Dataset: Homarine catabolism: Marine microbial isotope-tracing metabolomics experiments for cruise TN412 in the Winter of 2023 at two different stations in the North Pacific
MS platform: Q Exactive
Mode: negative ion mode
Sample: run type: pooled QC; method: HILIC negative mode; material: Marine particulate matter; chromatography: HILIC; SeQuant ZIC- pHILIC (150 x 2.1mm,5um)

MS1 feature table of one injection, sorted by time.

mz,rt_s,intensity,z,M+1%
154.061,1004,7.8e4,-,-
71.013,1004,5.9e4,-,-
136.014,1004,4.5e4,-,-
61.017,1005,1.6e5,-,-
96.008,1005,1.5e5,-,-
135.067,1005,1.2e5,-,-
100.039,1005,1.1e5,-,-
132.019,1005,8.2e4,-,-
168.041,1005,6.3e4,-,-
137.046,1007,1.2e5,-,-
211.073,1007,8.3e4,-,-
177.041,1007,6.9e4,-,-
200.057,1007,6.8e4,-,-
229.084,1007,6.1e4,-,-
64.005,1007,5.0e4,-,-
135.030,1008,1.4e5,-,-
162.078,1008,8.6e4,-,-
135.038,1008,5.8e4,-,-
93.028,1008,5.4e4,-,-
141.066,1008,5.0e4,-,-
155.045,1008,4.8e4,-,-
168.077,1009,4.7e4,-,-
108.056,1010,1.9e5,-,-
149.054,1010,7.6e4,-,-
176.057,1010,7.3e4,-,-
213.089,1010,7.3e4,-,-
78.918,1010,5.5e4,-,-
107.060,1010,4.4e4,-,-
193.073,1011,9.0e4,-,-
256.947,1011,7.9e4,-,-
192.077,1011,4.3e4,-,-
170.047,1012,5.3e4,-,-
124.014,1012,5.2e4,-,-
182.056,1013,4.5e4,-,-
108.032,1013,4.4e4,-,-
124.051,1014,4.4e5,-,-
162.067,1014,3.5e5,-,-
98.024,1014,3.4e5,-,-
125.035,1014,3.2e5,-,-
97.040,1014,3.1e5,-,-
116.024,1014,2.9e5,-,-
146.035,1014,2.2e5,-,-
172.062,1014,2.2e5,-,-
161.046,1014,2.1e5,-,-
152.046,1014,1.9e5,-,-
117.020,1014,1.8e5,-,-
173.046,1014,1.8e5,-,-
134.071,1014,1.8e5,-,-
140.046,1014,1.7e5,-,-
166.062,1014,1.6e5,-,-
84.019,1014,1.6e5,-,-
202.073,1014,1.6e5,-,-
123.019,1014,1.5e5,-,-
110.043,1014,1.5e5,-,-
178.062,1014,1.4e5,-,-
184.062,1014,1.3e5,-,-
139.050,1014,1.3e5,-,-
164.082,1014,1.2e5,-,-
228.089,1014,1.1e5,-,-
159.030,1014,1.0e5,-,-
151.051,1014,9.9e4,-,-
117.045,1014,9.3e4,-,-
180.077,1014,8.9e4,-,-
199.062,1014,8.4e4,-,-
241.084,1014,7.6e4,-,-
155.036,1014,7.3e4,-,-
243.100,1014,6.6e4,-,-
185.046,1014,6.5e4,-,-
207.088,1014,6.2e4,-,-
71.013,1014,6.1e4,-,-
272.925,1014,5.9e4,-,-
137.071,1014,5.8e4,-,-
96.044,1014,5.5e4,-,-
187.073,1014,5.2e4,-,-
127.014,1014,4.9e4,-,-
96.019,1014,4.7e4,-,-
215.094,1014,4.7e4,-,-
64.005,1014,4.7e4,-,-
153.066,1014,4.4e4,-,-
234.099,1014,4.4e4,-,-
171.067,1015,4.4e5,-,-
159.067,1015,3.9e5,-,-
147.067,1015,3.9e5,-,-
149.046,1015,3.0e5,-,-
138.066,1015,2.9e5,-,-
177.078,1015,2.3e5,-,-
146.071,1015,2.2e5,-,-
137.035,1015,2.1e5,-,-
119.024,1015,2.1e5,-,-
198.078,1015,1.9e5,-,-
173.083,1015,1.8e5,-,-
96.056,1015,1.8e5,-,-
94.029,1015,1.7e5,-,-
190.073,1015,1.6e5,-,-
164.046,1015,1.6e5,-,-
98.035,1015,1.4e5,-,-
174.067,1015,1.4e5,-,-
216.089,1015,1.3e5,-,-
138.030,1015,1.3e5,-,-
147.030,1015,1.2e5,-,-
